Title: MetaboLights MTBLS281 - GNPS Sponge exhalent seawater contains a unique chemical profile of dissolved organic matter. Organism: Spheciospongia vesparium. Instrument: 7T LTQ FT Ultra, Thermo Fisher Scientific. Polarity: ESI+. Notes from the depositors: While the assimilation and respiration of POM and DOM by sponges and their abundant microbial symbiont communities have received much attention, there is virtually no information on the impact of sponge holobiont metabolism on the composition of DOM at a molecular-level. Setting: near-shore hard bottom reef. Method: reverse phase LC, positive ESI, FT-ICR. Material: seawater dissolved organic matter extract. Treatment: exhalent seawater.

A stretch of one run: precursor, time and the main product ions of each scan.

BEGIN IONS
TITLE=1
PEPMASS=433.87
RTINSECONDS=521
372.192 8
374.117 6
387.192 9
387.939 100
389.165 10
390.167 10
398.077 15
415.124 63
416.185 78
416.856 85
END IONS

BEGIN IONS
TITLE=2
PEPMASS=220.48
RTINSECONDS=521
173.953 19
175.004 15
175.942 19
178.105 20
188.976 13
191.138 20
192.086 19
192.985 16
202.036 100
203.000 92
END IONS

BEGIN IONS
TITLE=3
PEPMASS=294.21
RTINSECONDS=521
116.949 10
118.962 24
234.082 8
248.114 12
250.190 51
252.071 79
258.066 8
262.040 7
276.077 100
277.034 17
END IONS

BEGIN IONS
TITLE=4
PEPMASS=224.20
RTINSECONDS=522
128.079 100
130.055 98
196.103 6
206.072 28
END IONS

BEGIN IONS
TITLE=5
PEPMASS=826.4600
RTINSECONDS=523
411.151 49
614.267 18
622.678 12
623.280 100
782.535 6
808.142 40
END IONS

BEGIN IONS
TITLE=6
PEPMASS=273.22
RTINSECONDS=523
99.978 31
187.046 9
213.190 9
227.188 18
228.113 12
229.087 21
245.235 17
255.091 100
256.121 20
264.070 9
END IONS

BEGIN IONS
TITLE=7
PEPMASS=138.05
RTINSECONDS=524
68.923 8
84.948 6
93.028 5
95.996 100
96.887 24
109.980 74
119.913 61
120.885 70
END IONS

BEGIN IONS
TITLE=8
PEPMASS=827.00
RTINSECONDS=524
411.071 23
614.167 10
623.135 100
808.079 22
809.023 21
END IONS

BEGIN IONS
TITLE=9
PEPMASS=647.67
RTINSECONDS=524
585.334 14
586.325 14
603.284 23
604.302 15
611.150 27
612.067 11
629.091 100
630.096 86
630.996 12
638.665 13
END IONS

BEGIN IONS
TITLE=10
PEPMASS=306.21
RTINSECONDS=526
189.044 20
207.055 6
232.132 11
246.265 8
260.080 16
261.074 7
262.101 18
270.216 12
288.125 100
289.208 28
END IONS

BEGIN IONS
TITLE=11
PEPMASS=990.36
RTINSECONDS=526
609.346 34
658.974 57
715.763 53
760.209 52
785.058 33
795.284 42
897.316 44
909.482 43
946.063 31
971.844 100
END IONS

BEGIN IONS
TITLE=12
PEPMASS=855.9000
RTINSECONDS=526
733.946 21
758.328 22
771.280 16
791.464 17
811.385 42
819.219 38
836.711 32
837.288 92
838.222 100
846.473 24
END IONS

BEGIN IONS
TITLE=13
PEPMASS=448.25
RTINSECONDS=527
386.194 7
402.108 8
404.176 21
405.027 7
412.080 10
413.271 9
429.317 27
430.199 100
431.116 45
438.898 7
END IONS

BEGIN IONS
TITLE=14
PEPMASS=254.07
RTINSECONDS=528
88.011 14
130.088 11
147.972 30
161.996 21
166.053 9
179.965 20
194.184 9
208.245 9
235.115 27
236.060 100
END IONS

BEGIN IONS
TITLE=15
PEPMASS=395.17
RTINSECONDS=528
281.077 6
333.328 5
335.263 7
349.130 13
351.091 13
359.089 8
362.932 8
376.425 10
377.155 100
378.151 16
END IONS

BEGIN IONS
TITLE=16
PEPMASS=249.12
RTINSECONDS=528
176.993 4
178.090 4
189.118 5
203.043 6
204.100 6
205.090 7
207.027 15
230.079 15
231.074 100
232.091 17
END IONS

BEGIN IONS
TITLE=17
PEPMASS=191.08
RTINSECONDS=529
144.984 7
146.946 100
149.009 6
149.842 20
162.973 5
172.988 63
173.996 5
END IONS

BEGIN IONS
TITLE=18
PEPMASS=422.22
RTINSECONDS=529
192.108 6
340.164 5
358.095 5
368.071 19
376.304 21
378.206 10
386.201 35
387.060 4
404.118 100
405.095 15
END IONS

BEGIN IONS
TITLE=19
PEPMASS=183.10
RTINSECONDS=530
73.918 12
100.966 100
123.010 10
137.039 10
141.010 6
141.869 13
154.955 5
165.025 91
END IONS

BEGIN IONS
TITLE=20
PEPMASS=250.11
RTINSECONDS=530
189.994 5
204.024 6
206.008 9
208.048 7
231.102 15
232.023 100
233.062 9
END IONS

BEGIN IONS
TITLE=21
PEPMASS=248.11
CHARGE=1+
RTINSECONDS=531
229.063 38
230.052 100
END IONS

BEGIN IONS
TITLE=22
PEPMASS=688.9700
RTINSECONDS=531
573.096 6
608.333 8
626.208 7
644.224 15
645.193 22
652.219 13
653.151 15
670.125 60
671.147 100
679.943 8
END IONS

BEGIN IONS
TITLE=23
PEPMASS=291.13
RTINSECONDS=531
205.041 43
231.192 9
245.053 21
245.983 9
247.210 8
255.066 7
261.058 10
272.136 15
273.041 100
274.242 18
END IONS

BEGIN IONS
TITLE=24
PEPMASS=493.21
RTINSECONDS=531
229.070 27
247.020 100
457.133 5
474.226 5
475.056 30
476.131 9
END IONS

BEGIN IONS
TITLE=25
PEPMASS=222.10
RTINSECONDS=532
87.928 13
116.067 15
129.961 20
148.020 47
176.121 13
179.993 9
194.057 8
203.182 36
204.022 100
205.028 7
END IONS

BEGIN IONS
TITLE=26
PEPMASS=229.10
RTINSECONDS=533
98.891 17
151.012 10
167.001 13
168.030 44
168.993 23
186.046 24
187.074 18
201.058 41
211.089 100
212.011 8
END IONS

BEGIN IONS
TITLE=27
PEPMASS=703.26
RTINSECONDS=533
545.049 5
623.199 7
641.018 7
653.337 5
657.312 11
659.254 12
667.999 7
684.216 15
685.156 100
686.208 20
END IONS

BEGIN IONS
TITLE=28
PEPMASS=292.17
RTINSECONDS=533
205.105 6
245.939 40
247.103 38
248.126 9
256.180 5
260.073 5
264.160 8
273.210 7
274.124 100
274.916 14
END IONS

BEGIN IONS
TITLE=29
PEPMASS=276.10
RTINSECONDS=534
216.003 16
217.108 11
230.057 19
231.143 9
232.132 19
234.042 25
248.110 11
257.161 20
258.072 100
258.992 9
END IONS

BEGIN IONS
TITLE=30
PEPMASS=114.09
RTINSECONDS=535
69.023 7
72.897 100
96.063 28
96.906 9
END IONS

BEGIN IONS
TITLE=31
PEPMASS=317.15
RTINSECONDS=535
231.099 5
256.130 11
257.105 23
271.202 13
273.175 19
281.043 7
289.060 9
298.229 11
299.094 100
300.123 17
END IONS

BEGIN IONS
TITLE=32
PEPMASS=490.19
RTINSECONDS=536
443.359 7
444.199 8
445.169 16
446.192 19
454.133 10
454.946 14
471.158 47
472.088 100
473.150 41
481.233 7
END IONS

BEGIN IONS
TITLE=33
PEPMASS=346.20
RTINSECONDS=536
274.201 8
284.039 12
285.090 8
300.153 29
301.091 7
302.111 19
310.132 13
310.985 7
328.068 100
329.038 31
END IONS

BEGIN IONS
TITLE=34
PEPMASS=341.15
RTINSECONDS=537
99.981 30
281.137 9
295.173 12
296.101 100
297.183 17
305.070 11
313.073 8
322.271 16
323.086 89
324.050 21
END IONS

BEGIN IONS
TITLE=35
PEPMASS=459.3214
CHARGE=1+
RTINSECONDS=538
413.213 16
414.069 18
415.256 31
416.210 9
423.190 22
424.116 8
427.091 8
441.237 100
442.176 70
449.908 20
END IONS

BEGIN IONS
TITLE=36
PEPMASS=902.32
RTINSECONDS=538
636.789 8
698.846 8
770.081 9
840.307 12
858.405 11
866.146 8
870.698 9
884.124 100
888.018 10
892.890 8
END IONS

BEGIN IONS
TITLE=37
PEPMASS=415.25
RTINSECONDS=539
133.026 97
177.014 83
221.062 35
265.057 24
309.031 31
327.194 44
371.299 55
396.277 13
397.152 100
398.177 28
END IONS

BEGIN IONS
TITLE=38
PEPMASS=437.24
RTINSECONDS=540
375.292 6
391.131 12
392.057 9
393.099 19
401.097 15
402.221 6
418.183 18
419.075 100
420.214 24
428.166 8
END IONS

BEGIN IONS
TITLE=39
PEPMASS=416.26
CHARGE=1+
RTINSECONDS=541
132.987 12
176.970 9
328.150 13
354.175 11
371.190 17
372.149 27
380.149 13
381.056 8
398.131 100
399.104 44
END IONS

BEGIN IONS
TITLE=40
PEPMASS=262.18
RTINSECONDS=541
174.126 10
193.055 10
202.124 8
216.139 40
217.040 5
218.109 7
220.044 4
234.221 5
244.113 100
245.106 16
END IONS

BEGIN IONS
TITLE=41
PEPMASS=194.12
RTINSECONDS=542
147.970 33
166.079 10
175.971 100
END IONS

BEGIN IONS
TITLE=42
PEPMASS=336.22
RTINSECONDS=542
222.018 7
236.069 6
274.214 5
276.187 5
290.180 13
292.177 8
300.201 17
318.145 100
319.108 12
END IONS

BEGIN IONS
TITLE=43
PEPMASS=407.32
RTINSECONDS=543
343.213 6
345.148 10
361.135 15
362.165 18
363.189 18
370.948 8
375.277 8
389.130 100
390.012 64
398.045 9
END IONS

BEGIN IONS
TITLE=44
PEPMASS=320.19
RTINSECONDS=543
246.173 6
258.212 6
260.141 5
274.115 15
276.121 8
284.154 6
292.081 7
302.145 100
303.014 14
END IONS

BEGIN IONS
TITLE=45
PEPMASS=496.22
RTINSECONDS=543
306.126 6
334.053 62
391.053 15
416.223 6
452.086 13
460.079 9
460.982 7
477.216 7
478.157 100
479.024 21
END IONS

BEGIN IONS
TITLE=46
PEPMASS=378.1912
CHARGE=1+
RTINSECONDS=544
316.268 5
332.117 7
333.102 5
334.215 12
342.244 5
359.129 12
360.153 100
361.107 20
END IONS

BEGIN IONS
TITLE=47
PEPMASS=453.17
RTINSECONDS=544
321.176 10
338.129 49
390.055 11
407.037 17
408.181 38
418.066 13
425.143 32
434.205 9
435.074 100
436.067 19
END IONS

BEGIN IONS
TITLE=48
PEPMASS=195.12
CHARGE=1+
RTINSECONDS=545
148.088 11
149.051 32
166.998 10
176.010 15
177.002 100
178.001 5
END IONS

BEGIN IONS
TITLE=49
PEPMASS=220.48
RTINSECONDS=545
173.957 13
175.099 28
176.130 16
176.928 16
177.965 14
179.073 16
190.097 19
192.035 18
202.076 100
203.037 98
END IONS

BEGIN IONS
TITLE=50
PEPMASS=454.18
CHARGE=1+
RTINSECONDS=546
338.105 50
339.133 16
407.188 18
408.188 47
409.103 14
418.129 16
425.183 37
426.188 13
435.114 100
436.151 56
END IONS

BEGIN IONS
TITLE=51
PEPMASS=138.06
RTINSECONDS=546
68.947 6
95.087 12
96.022 100
97.103 35
110.047 66
110.859 9
120.042 49
121.045 39
125.858 11
END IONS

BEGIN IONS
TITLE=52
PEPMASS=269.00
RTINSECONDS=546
122.982 13
141.004 100
209.252 9
222.071 13
223.159 10
224.008 8
233.168 12
241.003 10
250.129 50
251.024 89
END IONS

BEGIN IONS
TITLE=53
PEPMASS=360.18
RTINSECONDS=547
298.140 7
314.192 7
315.091 4
316.139 11
324.134 13
342.136 100
343.121 18
END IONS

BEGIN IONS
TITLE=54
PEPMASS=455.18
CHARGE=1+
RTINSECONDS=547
339.020 41
408.133 23
409.134 43
410.179 18
419.072 19
426.200 30
427.199 17
436.157 96
437.099 100
438.108 16
END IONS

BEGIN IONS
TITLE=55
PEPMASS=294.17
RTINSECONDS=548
118.925 7
156.038 16
161.067 10
174.149 74
234.053 8
248.061 15
250.151 7
252.154 7
276.087 100
276.975 9
END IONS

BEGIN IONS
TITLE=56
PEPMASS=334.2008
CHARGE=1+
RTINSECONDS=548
289.127 6
291.223 9
299.091 5
316.198 31
317.135 100
318.091 13
END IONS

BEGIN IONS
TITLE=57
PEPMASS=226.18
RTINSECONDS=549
163.076 5
166.143 4
180.025 16
208.093 100
209.094 5
END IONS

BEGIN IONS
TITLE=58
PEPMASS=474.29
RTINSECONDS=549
411.180 10
413.145 15
429.117 70
430.130 24
437.993 17
438.932 23
447.090 16
455.176 18
456.155 100
457.042 55
END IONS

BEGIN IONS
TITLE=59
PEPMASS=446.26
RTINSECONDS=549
400.155 5
401.271 4
402.193 7
410.157 6
411.119 10
428.186 49
429.055 100
END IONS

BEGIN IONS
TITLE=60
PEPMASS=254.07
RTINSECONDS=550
87.962 15
142.087 14
148.124 17
162.078 10
179.981 17
194.118 12
209.115 9
235.179 37
236.077 100
237.150 10
END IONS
